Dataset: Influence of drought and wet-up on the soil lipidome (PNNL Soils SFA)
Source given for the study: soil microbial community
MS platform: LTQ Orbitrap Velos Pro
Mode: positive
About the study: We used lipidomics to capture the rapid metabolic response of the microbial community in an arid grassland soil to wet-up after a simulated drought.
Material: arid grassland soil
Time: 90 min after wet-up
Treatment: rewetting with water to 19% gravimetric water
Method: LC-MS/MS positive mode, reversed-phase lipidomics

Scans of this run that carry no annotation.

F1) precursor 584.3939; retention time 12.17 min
567.3671, int 100
499.3268, int 66
566.4996, int 49
411.1901, int 37
461.3653, int 31
479.2854, int 28
393.2031, int 25
565.4668, int 16
549.4104, int 13
443.2758, int 11
343.1769, int 10
417.3146, int 9
498.5153, int 8
481.3450, int 8

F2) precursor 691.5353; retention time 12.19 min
578.4568, int 100
245.1520, int 16
560.4534, int 15
358.2477, int 10
447.3752, int 9
673.5837, int 5
663.5603, int 3
465.3531, int 3
227.1122, int 3
550.4402, int 2

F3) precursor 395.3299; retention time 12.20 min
395.3326, int 100
377.3193, int 17
311.2361, int 10
159.1164, int 6
293.2254, int 5
145.1007, int 4
147.1166, int 4
269.2256, int 4
269.1897, int 3
213.1632, int 3
251.1786, int 3
307.2413, int 3
325.2518, int 3
133.1007, int 2

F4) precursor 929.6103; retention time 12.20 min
858.5917, int 100
479.2932, int 95
901.6656, int 67
911.5970, int 55
745.4792, int 37
727.5166, int 35
840.6810, int 28
614.4421, int 24
632.4818, int 21
390.2013, int 20
277.1362, int 12
451.3409, int 11
816.5757, int 10
249.2134, int 7

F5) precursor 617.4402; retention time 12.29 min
177.0206, int 100
599.5336, int 20
144.9992, int 13
251.0572, int 5
549.4505, int 4
543.4363, int 4
423.4107, int 2
581.5774, int 2

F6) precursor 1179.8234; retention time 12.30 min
1161.8356, int 100
1147.8898, int 16
1136.0641, int 16
1144.2416, int 11
1162.9358, int 10
1121.6211, int 9
1170.4984, int 7
1125.9216, int 7
1103.7561, int 6
1043.7017, int 6
723.5635, int 6
1105.9073, int 6
1110.7621, int 6
817.8284, int 5

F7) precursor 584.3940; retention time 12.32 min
566.5084, int 100
567.4125, int 82
499.3646, int 53
411.2561, int 32
565.5183, int 32
461.3539, int 25
516.3901, int 25
393.2588, int 23
479.2814, int 18
549.4055, int 13
417.3452, int 10
498.5133, int 10
481.3893, int 10
515.4174, int 9

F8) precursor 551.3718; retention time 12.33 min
533.2784, int 100
358.2083, int 20
359.2109, int 17
277.1427, int 17
357.2049, int 12
483.3001, int 11
409.2354, int 9
293.1394, int 8
427.2400, int 7
342.2139, int 7
292.1617, int 6
275.1269, int 5
483.3559, int 5
465.2961, int 5

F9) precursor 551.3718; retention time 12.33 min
483.3144, int 100
533.3430, int 87
482.3626, int 20
495.2579, int 13
465.2379, int 13
427.3114, int 12
425.2745, int 11
532.6447, int 9
347.1720, int 7
481.3313, int 7
415.3055, int 7
515.3902, int 6
521.3392, int 5
359.2266, int 4

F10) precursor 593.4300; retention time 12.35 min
535.2968, int 100
575.4744, int 45
593.4368, int 15
574.6392, int 7
525.3015, int 6
557.3878, int 5
576.4490, int 4
536.1116, int 3
467.3194, int 3
547.4469, int 3
533.4081, int 3
551.4625, int 3
537.4266, int 2

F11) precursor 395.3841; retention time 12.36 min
377.2880, int 100
311.1889, int 19
359.3075, int 13
269.1339, int 13
241.1290, int 11
297.1890, int 11
378.2953, int 9
255.1294, int 9
339.2418, int 9
118.1229, int 8
283.1723, int 8
325.2222, int 8
159.0347, int 7
145.0225, int 6

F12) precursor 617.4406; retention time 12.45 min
177.0115, int 100
599.4815, int 31
144.9915, int 10
549.4076, int 8
251.0641, int 6
581.5505, int 4
543.4995, int 4

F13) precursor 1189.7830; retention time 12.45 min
927.5928, int 100
1171.7533, int 75
1153.7853, int 17
909.7620, int 15
828.7052, int 13
1121.7888, int 11
1172.9128, int 10
1120.6780, int 8
1157.7224, int 8
828.0491, int 7
1161.8827, int 7
1113.9158, int 6
1135.8833, int 6
1051.4604, int 6

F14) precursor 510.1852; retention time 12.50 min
237.0788, int 100
239.0756, int 76
238.0795, int 32
313.0951, int 4
311.0973, int 3

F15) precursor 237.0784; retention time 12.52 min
219.1515, int 100
123.0173, int 15
207.1108, int 13
135.1089, int 12
195.0273, int 12
208.0799, int 9
149.1970, int 7
161.0733, int 7
193.1434, int 5
109.1092, int 4
173.0711, int 4
201.1394, int 3

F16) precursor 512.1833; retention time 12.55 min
239.0753, int 100
237.0786, int 42
238.0793, int 29
241.0715, int 24
240.0762, int 24
212.2363, int 5
313.0945, int 3

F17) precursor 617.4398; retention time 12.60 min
176.9663, int 100
144.9431, int 13
251.0211, int 9
599.4053, int 5
543.3897, int 4
423.4472, int 2

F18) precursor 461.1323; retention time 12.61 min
239.0359, int 100
237.0290, int 95
238.0510, int 40
443.4012, int 19
401.4167, int 8
357.1593, int 6
163.0013, int 6
419.2990, int 5
335.3249, int 4
165.1124, int 3
425.3476, int 3
442.4662, int 3
429.4189, int 2
163.9722, int 2

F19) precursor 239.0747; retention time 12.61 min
221.0858, int 100
181.1799, int 12
175.0880, int 10
167.2137, int 8
111.1119, int 8
151.1831, int 7
161.1927, int 7
211.2298, int 6
207.9841, int 4
113.1304, int 4
183.0139, int 4
155.0136, int 3
87.1022, int 2

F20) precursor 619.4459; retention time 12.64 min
177.0542, int 100
178.0576, int 64
619.4462, int 45
179.0596, int 18
145.0281, int 7
146.0315, int 4
195.0650, int 3

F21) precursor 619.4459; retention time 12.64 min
177.0067, int 100
178.0041, int 53
601.5471, int 30
179.0320, int 18
144.9520, int 14
251.0673, int 12
252.0651, int 11
146.0056, int 7
545.4589, int 6
495.4241, int 5
563.4541, int 4
551.4725, int 4
253.1069, int 3
425.4298, int 2

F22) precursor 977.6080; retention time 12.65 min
906.6077, int 100
513.2968, int 92
959.7435, int 52
949.6830, int 50
775.4943, int 31
582.3746, int 31
793.5109, int 29
888.6612, int 25
628.5235, int 24
424.2111, int 17
646.3919, int 17
311.0856, int 14
892.6040, int 14
465.4361, int 12

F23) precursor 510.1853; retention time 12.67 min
461.1125, int 100
238.9986, int 12
236.9656, int 12
460.1891, int 6
238.0109, int 5

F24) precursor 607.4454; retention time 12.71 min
550.3901, int 100
590.5013, int 41
549.4993, int 16
589.5245, int 8
552.3985, int 4
572.5698, int 3
354.1907, int 3
591.4901, int 3
353.2513, int 2
482.3627, int 2

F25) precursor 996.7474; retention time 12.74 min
978.7408, int 100
979.7900, int 44
977.8990, int 20
964.6580, int 16
960.8292, int 16
961.8010, int 13
965.9182, int 9
883.7209, int 6
718.4984, int 6
959.9467, int 5
278.0943, int 5
938.4086, int 5
968.7697, int 4
910.6694, int 4

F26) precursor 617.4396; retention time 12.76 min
176.9639, int 100
144.9539, int 12
250.9831, int 9
599.5278, int 6
543.4044, int 4

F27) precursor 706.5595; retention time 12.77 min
688.5991, int 100
687.6249, int 75
670.5861, int 9
427.3729, int 7
669.6652, int 7
689.5594, int 5
671.5803, int 4
425.4222, int 3
453.4657, int 3
411.3568, int 3
428.3876, int 3

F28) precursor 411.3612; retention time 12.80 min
393.2947, int 100
289.0805, int 33
355.2970, int 20
392.3870, int 11
375.3170, int 8
271.1406, int 7
383.3077, int 7
341.1944, int 6
394.2555, int 5
327.2645, int 5
287.1902, int 5
157.0851, int 4
285.1629, int 4
275.1662, int 4

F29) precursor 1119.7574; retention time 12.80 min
571.4038, int 100
1101.8070, int 21
1051.6188, int 3
1087.7437, int 2
1050.6991, int 2
1083.7704, int 2
695.3911, int 2

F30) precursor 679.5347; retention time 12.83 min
566.4412, int 100
548.4703, int 13
661.5986, int 13
245.1705, int 11
435.3696, int 7
358.2899, int 7
660.7759, int 4
651.6088, int 4
227.1496, int 3
